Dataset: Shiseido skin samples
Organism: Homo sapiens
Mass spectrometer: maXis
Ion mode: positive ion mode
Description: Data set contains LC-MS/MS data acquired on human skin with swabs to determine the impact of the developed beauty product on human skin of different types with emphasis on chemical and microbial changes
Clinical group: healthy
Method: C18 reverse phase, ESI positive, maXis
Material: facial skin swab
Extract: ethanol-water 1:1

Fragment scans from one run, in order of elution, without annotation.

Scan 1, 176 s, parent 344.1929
strong (>30%): 89.060 100.077 107.072 124.107 133.083 134.091 145.081 163.062 263.879 288.190 289.050 305.163 315.148 315.660

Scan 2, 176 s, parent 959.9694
strong (>30%): 959.959
medium (5-30%): 275.090 622.762 643.685 674.719 686.724 697.369 728.611 753.417 822.969 837.732 911.324 922.065 958.015

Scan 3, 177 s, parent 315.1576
strong (>30%): 315.157
medium (5-30%): 89.061 133.086 233.071 251.080 277.095 293.143
weak (<5%): 152.059 196.088 207.053 227.105 271.129 283.172 307.173

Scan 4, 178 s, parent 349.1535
strong (>30%): 326.147
medium (5-30%): 121.043 129.056 139.052 168.987 207.053 234.082 251.082 277.095 298.920 310.897 318.189 321.137 327.148

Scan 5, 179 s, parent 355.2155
strong (>30%): 89.058 95.088 99.045 102.059 107.071 131.073 133.087 140.106 177.119 239.147 295.166 327.199 355.214
medium (5-30%): 144.082

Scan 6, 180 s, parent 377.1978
strong (>30%): 377.198
medium (5-30%): 374.686 375.191
weak (<5%): 89.061 101.060 133.090 166.086 167.060 283.109 333.171 366.206 374.722 375.251 375.688

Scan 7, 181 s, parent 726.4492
strong (>30%): 101.065 215.116 283.115 327.198 371.760 486.904 609.448 612.639 657.364 658.368 659.388 726.453
medium (5-30%): 536.303 657.462

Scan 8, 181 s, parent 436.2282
strong (>30%): 433.726 436.234
medium (5-30%): 89.058 118.991 133.089 133.099 175.055 185.072 186.916 240.124 332.376 370.832 434.229 434.256

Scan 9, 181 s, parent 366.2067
strong (>30%): 133.088 218.109 262.116 292.130 321.126 337.168 364.157
medium (5-30%): 175.136 188.101 215.017 220.096 255.060 337.656 359.248

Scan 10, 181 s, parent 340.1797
strong (>30%): 340.180
weak (<5%): 89.058 89.079 133.088 158.120 177.112 210.118 221.144 240.114 295.197 306.106 327.192 332.183 338.176

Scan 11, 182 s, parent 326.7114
strong (>30%): 89.060 133.086
medium (5-30%): 103.039 107.065 140.075 166.089 177.113 188.106 208.132 231.086 258.950 297.104 309.191 319.921

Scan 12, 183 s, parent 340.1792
strong (>30%): 164.027 177.091 189.051 240.905 243.175 265.974 292.907 297.986 311.191 329.086 338.110 338.161 338.209 340.182

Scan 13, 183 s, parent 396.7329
strong (>30%): 87.046 177.114 219.054 224.200 225.049 277.123 304.989 321.150 321.657 350.192 358.900 375.882 388.221 393.207

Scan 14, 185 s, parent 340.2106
strong (>30%): 89.061 133.087 177.113
medium (5-30%): 102.069 155.097 164.105 178.118 199.127 221.138 239.145 283.173
weak (<5%): 134.090 195.124 265.160

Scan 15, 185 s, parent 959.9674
strong (>30%): 957.996 959.974
medium (5-30%): 237.085 351.122 377.261 418.935 452.069 480.485 523.101 524.227 526.810 551.865 589.729 603.199

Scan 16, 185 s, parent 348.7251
strong (>30%): 89.060 133.087 177.114
medium (5-30%): 102.069 124.082 144.077 155.099 166.092 188.102 195.123 199.124 221.138 283.177 340.213

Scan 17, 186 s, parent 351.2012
strong (>30%): 89.061 133.089 177.113 283.175
medium (5-30%): 90.068 144.074 188.101 199.125 210.122 221.140 239.149 265.164 327.200 349.182

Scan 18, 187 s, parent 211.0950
strong (>30%): 211.093
medium (5-30%): 119.087 137.096 149.057 162.012 193.162 200.954
weak (<5%): 155.147

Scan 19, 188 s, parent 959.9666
strong (>30%): 959.974
medium (5-30%): 342.852 601.946 654.977 660.070 757.439 816.685 821.817 829.373 829.802 871.746 872.756 957.981 958.114

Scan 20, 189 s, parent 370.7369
strong (>30%): 89.060 133.086 177.114
medium (5-30%): 102.069 166.089 175.097 188.104 199.127 221.139 265.165 283.176 327.200 362.223 362.723

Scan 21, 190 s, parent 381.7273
strong (>30%): 89.060 133.087 177.114 373.216 373.711
medium (5-30%): 144.077 221.140 233.068 251.078 254.138 283.181 351.201 359.185 362.730

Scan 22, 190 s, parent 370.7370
strong (>30%): 89.060 133.086 177.113
medium (5-30%): 104.077 166.086 173.087 188.107 195.122 221.140 243.149 248.182 283.173 283.207 363.219

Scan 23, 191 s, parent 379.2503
strong (>30%): 89.063 133.085 167.071 181.046 195.124 228.126 359.192 373.217
medium (5-30%): 232.129 287.141 329.892 348.979 355.172 377.144

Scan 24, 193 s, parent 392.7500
strong (>30%): 89.061 133.085 177.112 221.138
medium (5-30%): 107.071 131.071 144.077 166.091 199.126 232.132 243.150 265.168 327.198 384.238

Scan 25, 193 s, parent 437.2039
strong (>30%): 233.069 251.081 403.206 414.201
medium (5-30%): 163.025 207.056 277.104 304.130 370.675 403.711 414.699 415.191 415.720 435.189

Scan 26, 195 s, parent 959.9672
strong (>30%): 957.991 959.971
medium (5-30%): 202.124 444.237 480.476 508.206 552.206 562.019 565.971 829.170 849.477 854.493 871.422 941.004

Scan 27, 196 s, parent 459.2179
strong (>30%): 436.213 436.719
medium (5-30%): 181.042 189.045 207.056 233.073 240.113 251.079 277.096 392.186 414.201 425.223 425.724 426.225

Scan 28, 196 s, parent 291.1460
strong (>30%): 291.146
medium (5-30%): 89.061 174.070 207.054 218.095 220.103 225.063 227.108 229.110 233.072 249.114 262.128 277.094 278.099

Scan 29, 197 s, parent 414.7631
strong (>30%): 89.060 133.086 177.113
medium (5-30%): 117.092 168.107 199.125 232.132 239.150 243.148 283.180 327.202 371.222 406.257 407.252

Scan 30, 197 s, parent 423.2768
strong (>30%): 89.061 133.088 174.074 177.117 221.135 329.901 403.233 414.756 415.239 417.243 417.738
medium (5-30%): 308.910 406.256 406.747

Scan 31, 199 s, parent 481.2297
strong (>30%): 447.237 447.745 458.227 458.730
medium (5-30%): 189.043 207.054 233.069 240.115 251.081 277.098 436.711 448.245 450.244 459.229

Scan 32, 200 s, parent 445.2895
strong (>30%): 133.122 177.159 439.368
medium (5-30%): 89.083 178.159 188.156 210.168 276.233 283.249 371.322 425.330 428.365 436.895 439.865

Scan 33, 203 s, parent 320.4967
strong (>30%): 89.060 133.083 134.943 137.056 161.066 163.033 190.098 196.089 231.057 233.065 240.117 257.100 262.129 290.960

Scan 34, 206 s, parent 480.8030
strong (>30%): 133.087 177.112
medium (5-30%): 89.059 117.090 131.072 178.118 199.123 210.120 221.136 239.149 309.197 327.204 472.790 479.287

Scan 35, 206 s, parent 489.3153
strong (>30%): 89.061 133.088 155.099 177.111 221.140 483.278
medium (5-30%): 103.042 166.088 215.130 262.130 355.175 395.225 427.148 483.778

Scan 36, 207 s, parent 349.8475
strong (>30%): 349.846
medium (5-30%): 89.061 133.089 177.115 189.044 207.056 218.098 233.069 240.109 251.082 262.133 277.098 284.138 321.121

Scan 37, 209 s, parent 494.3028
strong (>30%): 89.060 133.086 221.139
medium (5-30%): 89.083 155.104 177.116 201.108 218.965 353.218 361.286 400.444 476.309 481.816 483.285

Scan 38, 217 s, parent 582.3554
strong (>30%): 89.059 133.087 177.110
medium (5-30%): 200.135 251.084 296.708 304.821 340.143 441.124 467.285 480.247 485.973 560.977 580.671

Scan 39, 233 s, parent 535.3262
strong (>30%): 89.059 133.085 177.113
medium (5-30%): 89.099 168.107 179.130 265.168 292.220 296.995 398.861 398.962 442.979 448.757 463.731

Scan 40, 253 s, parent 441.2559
strong (>30%): 89.060 102.068 103.091 103.106 133.085 441.262
medium (5-30%): 124.083 134.094 191.123 405.881 411.929 434.915 435.904 438.777

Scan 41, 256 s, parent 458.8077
strong (>30%): 103.077 129.056 133.083 152.065 161.119 168.071 178.120 237.177 296.185 332.809 388.693 405.186 426.232 456.758

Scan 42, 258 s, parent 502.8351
strong (>30%): 89.068 103.075 117.089 133.085 175.105 177.118 190.085 233.073 297.178 299.190 336.820 455.339 479.229 501.224

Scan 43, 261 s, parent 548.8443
strong (>30%): 89.059 103.075 117.093 133.084 147.102 177.111 548.844
medium (5-30%): 133.103 190.117 243.114 265.189 281.180 487.164 546.365

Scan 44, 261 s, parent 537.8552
strong (>30%): 89.058 103.076 117.096 124.021 133.084 133.110 147.106 161.124 191.137 259.167 340.849 517.300 535.314 536.312

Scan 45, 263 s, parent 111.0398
strong (>30%): 79.018 88.024 92.987 97.027 100.031
medium (5-30%): 91.029 99.009
weak (<5%): 91.118

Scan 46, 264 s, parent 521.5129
strong (>30%): 147.043 177.112 177.167 277.956 437.194 442.484 453.950 474.243 480.479 491.277 498.489 498.985 507.505 507.988

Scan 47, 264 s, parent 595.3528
strong (>30%): 133.087 161.097 171.106 464.063 469.875 498.432 572.710 584.311 593.364 595.350
medium (5-30%): 197.124 217.121 335.146 361.869

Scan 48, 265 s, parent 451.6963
strong (>30%): 232.999 440.188 440.691
medium (5-30%): 133.088 170.998 175.148 251.013 275.009 293.014 311.034 367.016 431.187 441.190 449.269

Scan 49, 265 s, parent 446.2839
strong (>30%): 103.076 117.092 133.089 147.101 158.091 177.113
medium (5-30%): 89.059 221.140 227.127 235.895 257.166 262.815 300.275 431.703

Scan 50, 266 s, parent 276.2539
strong (>30%): 276.255
medium (5-30%): 88.075 228.233
weak (<5%): 114.096 122.062 214.222 230.926 257.944 257.969 258.251

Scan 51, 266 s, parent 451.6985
strong (>30%): 440.187 440.689
medium (5-30%): 103.076 190.177 194.992 199.104 217.001 251.003 313.196 367.010 396.201 431.183 448.941 449.263

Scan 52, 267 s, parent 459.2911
strong (>30%): 89.060 103.074 117.091 133.085 147.103 191.131
medium (5-30%): 154.109 177.113 199.099 283.157 353.220 416.268 434.259 439.235

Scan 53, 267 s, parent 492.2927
strong (>30%): 103.075 492.290
medium (5-30%): 117.092 133.090 136.081 147.101 161.119 173.090 177.113 195.106 223.156 257.132 489.279 489.814

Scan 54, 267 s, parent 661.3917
strong (>30%): 118.102 133.085 146.093 177.112 191.121 200.036 341.207 346.323 433.424 452.247 459.323 591.332 611.800 659.386

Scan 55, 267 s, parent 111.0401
strong (>30%): 79.015 91.025 97.028 99.012 106.052

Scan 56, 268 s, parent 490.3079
strong (>30%): 103.075 117.090 147.103 177.112
medium (5-30%): 87.047 101.075 129.093 133.087 271.159 297.185 351.673 389.216 465.261 490.312

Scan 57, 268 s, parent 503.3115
strong (>30%): 103.077 117.093 133.087 147.102 177.114
medium (5-30%): 89.057 161.117 210.121 217.132 221.140 280.183 297.184 385.245 419.352

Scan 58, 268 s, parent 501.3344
strong (>30%): 89.061 103.076 117.091 133.087 147.099 177.111
medium (5-30%): 89.076 165.114 221.127 235.152 243.128 251.168 287.694 499.296

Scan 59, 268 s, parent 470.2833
strong (>30%): 133.084 134.093 147.104 199.123 233.078 318.888 467.759 470.287
medium (5-30%): 87.044 93.070 159.102 202.117 297.186 438.283

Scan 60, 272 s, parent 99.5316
strong (>30%): 90.533 97.010
medium (5-30%): 99.530

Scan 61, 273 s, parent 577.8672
strong (>30%): 101.058 103.076 117.091 161.121 175.132 177.113 202.125 235.098 272.827 274.943 279.162 297.187 421.806 544.293

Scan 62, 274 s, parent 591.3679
strong (>30%): 87.064 103.075 117.090 147.099 189.093 267.180 349.233 411.258 589.374
medium (5-30%): 131.107 207.052 353.235 467.867 529.320

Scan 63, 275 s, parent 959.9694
strong (>30%): 959.958
medium (5-30%): 181.084 215.092 234.082 237.130 291.086 382.116 383.151 723.631 757.940 766.307 840.199 919.464 957.978

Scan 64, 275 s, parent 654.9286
strong (>30%): 87.084 103.076 117.090 133.087 147.116 232.131 268.124 279.187 303.202 377.226 388.886 398.861 477.373 535.808

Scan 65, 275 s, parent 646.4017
strong (>30%): 117.091 133.090 162.124 175.133 179.126 194.149 205.147 228.150 357.723 375.196 409.209 453.340 643.916 644.011

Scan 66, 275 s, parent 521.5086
strong (>30%): 147.104 498.499 507.501 508.006
medium (5-30%): 117.090 139.051 173.098 177.119 256.197 351.134 377.887 445.361 477.240 519.275

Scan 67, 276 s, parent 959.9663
strong (>30%): 959.960
medium (5-30%): 331.179 346.997 352.190 507.502 551.242 586.728 636.863 682.748 787.896 789.984 799.415 888.092 933.836

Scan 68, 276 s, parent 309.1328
strong (>30%): 309.130
medium (5-30%): 202.109 232.933 254.879 256.868 265.089 272.888 281.892 284.892 307.264

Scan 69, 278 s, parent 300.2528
strong (>30%): 300.256
medium (5-30%): 102.048 207.050 210.221 228.238 251.911 255.157 261.220 262.280 263.902 267.214 283.186
weak (<5%): 266.251

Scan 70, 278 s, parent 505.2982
strong (>30%): 505.297
medium (5-30%): 103.073 133.084 147.104 177.113 221.137
weak (<5%): 117.091 131.002 191.128 247.168 294.172 302.891 433.221 498.514

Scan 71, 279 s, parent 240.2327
strong (>30%): 164.921 185.905 203.056 240.232
medium (5-30%): 105.031 149.021 166.167 183.168 197.218 204.131 215.024

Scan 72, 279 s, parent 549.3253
strong (>30%): 549.323
medium (5-30%): 103.075 133.088 147.102 527.000
weak (<5%): 89.060 177.107 228.867 235.158 245.079 248.916 297.187 430.297 444.533

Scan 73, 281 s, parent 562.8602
strong (>30%): 103.075 117.092 147.101 562.856
medium (5-30%): 133.085 161.115 177.112 191.123 209.132 221.138 275.165 560.388 560.897 561.325

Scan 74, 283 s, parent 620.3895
strong (>30%): 103.075 117.091 147.103 161.117
medium (5-30%): 89.059 101.059 131.070 133.083 177.112 179.131 191.133 194.128 209.140 268.157

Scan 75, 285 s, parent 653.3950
strong (>30%): 653.387
medium (5-30%): 105.060 117.093 133.086 147.099 177.111 194.968 444.251 453.247 473.299 496.806 650.392 650.926 651.408

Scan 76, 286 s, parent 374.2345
strong (>30%): 374.234
medium (5-30%): 127.117 156.072 160.989 161.092 194.069 246.075 277.298 334.900 339.394 352.898 357.052 371.911 372.205

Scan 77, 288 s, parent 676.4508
strong (>30%): 89.057 135.097 135.119 147.101 172.141 353.141 458.832 464.762 535.313 593.343 658.891 659.423 660.428 661.421

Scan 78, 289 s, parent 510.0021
strong (>30%): 498.495 507.494 508.005
medium (5-30%): 113.090 127.039 151.081 219.119 302.194 347.324 365.943 430.779 433.939 497.288 506.041

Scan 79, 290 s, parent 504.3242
strong (>30%): 103.075 117.091 133.085 147.102
medium (5-30%): 104.080 161.116 177.114 189.098 191.129 238.144 253.156 260.159 325.227 359.203

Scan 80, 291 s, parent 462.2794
strong (>30%): 462.280
medium (5-30%): 104.080 117.090 162.116 224.137 235.110 289.156 363.217 401.236 459.260 459.775
weak (<5%): 151.085 171.135 233.193

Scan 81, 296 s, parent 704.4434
strong (>30%): 89.062 133.083 205.239 219.121 378.165 455.277 535.323 540.497 641.089 670.380 694.187 701.906 701.953 702.449

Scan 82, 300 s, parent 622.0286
strong (>30%): 622.031
medium (5-30%): 103.078 147.102 177.111 207.993 289.961 363.155 374.802 375.194 413.987 489.313 491.276 534.824 569.762

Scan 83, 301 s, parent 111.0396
strong (>30%): 74.974 92.519 99.533
medium (5-30%): 99.015 99.633 108.535
weak (<5%): 99.608

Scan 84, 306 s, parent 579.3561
strong (>30%): 579.355
medium (5-30%): 103.075 117.095 131.111 147.103 161.115 576.346 576.848 576.877 577.376
weak (<5%): 191.132 194.122 235.156 479.280

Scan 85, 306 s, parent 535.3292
strong (>30%): 535.327
medium (5-30%): 89.060 103.076 117.092 147.101 161.118 177.108 532.318 532.854
weak (<5%): 104.082 133.086 246.146 253.175 533.316

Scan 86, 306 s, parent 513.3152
strong (>30%): 513.318
medium (5-30%): 103.077 117.094 133.084 143.105 147.103 172.110 177.112 191.125 385.206 498.487 510.304 510.834 511.300

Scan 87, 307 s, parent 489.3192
strong (>30%): 89.062 103.075 117.091 133.085 151.099 161.116 177.115
medium (5-30%): 103.102 126.121 189.131 201.131 211.106 247.091 303.206

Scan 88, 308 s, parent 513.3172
strong (>30%): 513.320
medium (5-30%): 93.073 117.094 131.107 147.109 254.131 262.178 308.180 388.887 474.491 475.843 480.481 510.834 511.294

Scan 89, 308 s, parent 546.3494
strong (>30%): 89.060 101.064 103.074 117.090 147.101 161.117 171.138 175.132 338.907 345.168 421.240 498.406 544.293 544.799

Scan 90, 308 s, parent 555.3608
strong (>30%): 103.076 117.092 147.105 171.139
medium (5-30%): 101.058 161.118 177.111 187.108 202.113 239.179 326.848 341.219 342.921 493.309

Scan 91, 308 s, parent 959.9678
strong (>30%): 959.971
medium (5-30%): 164.044 196.950 301.006 311.164 520.264 690.794 702.453 757.421 893.670 956.646 957.667 957.717 957.894
